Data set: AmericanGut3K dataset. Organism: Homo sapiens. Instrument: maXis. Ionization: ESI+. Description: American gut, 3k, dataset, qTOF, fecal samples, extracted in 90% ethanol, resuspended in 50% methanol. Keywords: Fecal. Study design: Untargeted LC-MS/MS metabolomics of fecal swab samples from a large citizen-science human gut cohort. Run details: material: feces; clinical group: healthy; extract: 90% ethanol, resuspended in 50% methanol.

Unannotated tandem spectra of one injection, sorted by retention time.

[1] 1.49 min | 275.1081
strong (>30%): 275.1104
medium (5-30%): 151.0614 192.0030 214.9132 214.9726 230.9893 237.9753 255.8884 269.0713

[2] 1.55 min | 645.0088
strong (>30%): 79.0221 229.9447 298.9991 323.7376 436.1625 445.2101 455.9879 456.7512 607.8747 645.0086

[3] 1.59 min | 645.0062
strong (>30%): 215.9690 229.9179 335.9711 349.3766 356.9993 357.1995 382.7181 430.7015 439.4388 522.0015 531.4510 587.7130 596.9312 644.9969

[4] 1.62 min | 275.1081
strong (>30%): 275.1110
medium (5-30%): 218.1024 231.0695 234.9532 256.0844 256.9015 259.1217
weak (<5%): 100.1135 230.9336

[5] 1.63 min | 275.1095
strong (>30%): 275.1092
medium (5-30%): 105.0355 140.9930 212.9720 221.9902 228.9848 250.9315 259.1216
weak (<5%): 228.9029 229.0647 234.9569 270.9171

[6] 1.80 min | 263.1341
strong (>30%): 261.1296 263.1330
weak (<5%): 139.0697 140.9585 176.8965 177.9986 205.0344 221.0045 240.9359 256.9094

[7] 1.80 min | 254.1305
strong (>30%): 87.0427 89.0582 121.0876 131.0719 133.0857 207.1224 239.1481
medium (5-30%): 84.9621 89.0416 103.0356 132.0748 151.1018 177.1123 250.9274

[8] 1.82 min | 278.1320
strong (>30%): 100.1129 186.0461 207.0523 259.1144 275.1075 276.1115 278.1285
medium (5-30%): 95.0451 189.0549 192.9765 198.9574 218.1121 256.8954 276.0672

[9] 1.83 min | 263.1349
strong (>30%): 261.1298
medium (5-30%): 263.1349
weak (<5%): 88.9518 124.0400 160.9238 177.9654 187.0684 188.0819 199.0966 224.9076 245.0040 246.0945 261.0838 261.2733

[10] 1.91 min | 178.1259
strong (>30%): 119.0481 149.0100
medium (5-30%): 91.0540 131.0011

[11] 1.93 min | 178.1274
strong (>30%): 118.9307 119.0456 154.9372
medium (5-30%): 122.0157 132.0056 136.9293 140.0228 144.0590 149.0098 172.0218

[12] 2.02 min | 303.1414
strong (>30%): 303.1381
medium (5-30%): 98.9694 132.9590 135.1167 147.1066 171.1275 207.0071 238.8922 252.9295 267.8595 273.0980 297.0106 297.1670 300.9581

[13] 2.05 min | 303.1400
strong (>30%): 303.1400
medium (5-30%): 123.1079 185.1099 198.1268 274.1219 281.0029 287.0856
weak (<5%): 111.0408 258.0207

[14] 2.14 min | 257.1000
strong (>30%): 257.0999
medium (5-30%): 211.8524 238.1416
weak (<5%): 140.0660 194.9408

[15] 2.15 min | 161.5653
strong (>30%): 117.0379 139.0518 148.0616
medium (5-30%): 89.0582 95.0275 113.1089 115.0049 126.0416 135.0493 141.0408 149.0599 150.9749 153.9592 155.9817

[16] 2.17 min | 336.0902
strong (>30%): 99.9888 109.0650 139.0857 159.0294 178.0472 189.0450 203.0574 205.0187 217.9498 233.0804 248.0311 249.0462 252.0568 277.1357

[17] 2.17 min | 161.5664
strong (>30%): 126.0420 139.0515 148.0563
medium (5-30%): 84.9577 90.0560 95.0247 100.9762 100.9917 101.9947 113.0320 115.0038 117.0357 145.0186 151.9384

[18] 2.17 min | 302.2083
strong (>30%): 89.0583 283.1739
medium (5-30%): 133.0844 177.1110 284.1772
weak (<5%): 90.0615 134.0900 161.0616 195.1194 239.1431 285.1811

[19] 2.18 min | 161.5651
strong (>30%): 126.0447 139.0520 145.0167
medium (5-30%): 80.9428 82.9788 95.0241 113.9142 117.0374 121.9743 124.8700 135.0483 142.9481 148.0556 150.0403

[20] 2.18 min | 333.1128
strong (>30%): 333.1157
medium (5-30%): 145.0157 189.0410 233.0819 275.1114
weak (<5%): 195.0519 203.0606 207.0527 241.0034 244.1341 251.0805 255.1167 287.1147 293.8932

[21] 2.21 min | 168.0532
strong (>30%): 168.0555
medium (5-30%): 84.9550 97.9745 99.0093 102.9685 117.0390 125.9875 126.0441 126.9625 134.0276 139.0502 144.9617 146.0435 155.0423

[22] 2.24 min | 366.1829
strong (>30%): 347.1674 348.1613 366.1816
medium (5-30%): 145.0247 210.1258 213.0758 250.8903 275.9834 291.0754 313.9846 321.1164 324.8662 331.9555 358.1303

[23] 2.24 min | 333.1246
strong (>30%): 275.1051
medium (5-30%): 141.0491 174.1084 187.0691 187.1439 197.9762 204.9820 222.9975 230.0797 251.0820 276.1132 291.0953 299.0965 304.1377

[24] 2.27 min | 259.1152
strong (>30%): 259.1129
medium (5-30%): 153.0625 155.1489 163.0507 164.9819 166.0662 174.9290 200.8667 235.9219

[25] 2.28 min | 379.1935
strong (>30%): 361.1498 377.1418 379.1926
medium (5-30%): 91.0505 181.0451 184.1614 187.0348 189.0092 225.0228 231.0756 264.0172 268.8792 359.2957 362.1688

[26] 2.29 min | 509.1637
strong (>30%): 509.1669
medium (5-30%): 79.0520 89.0598 127.0376 151.0339 156.0772 198.0824 220.8944 265.1380 268.1091 312.3828 357.8988 397.0715 441.2050

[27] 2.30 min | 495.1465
strong (>30%): 495.1486
medium (5-30%): 101.0589 133.0937 283.1159 302.0563 339.2303 363.2784 375.1988 387.2433 403.4331 454.8024 455.0197 461.9549 493.1759

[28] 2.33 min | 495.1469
strong (>30%): 495.1496
medium (5-30%): 89.0572 157.9964 158.9021 177.1035 184.1087 185.9451 220.8708 255.0175 265.1077 283.0867 291.0569 375.1924 409.2461

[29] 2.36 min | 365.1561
strong (>30%): 363.1626 365.1574
medium (5-30%): 305.1549

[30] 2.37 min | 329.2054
strong (>30%): 89.0584 133.0842 177.1107 327.2003
medium (5-30%): 90.0614 134.0888 221.1376 239.1491 283.1731 329.2050
weak (<5%): 87.0428 178.1152 195.1214
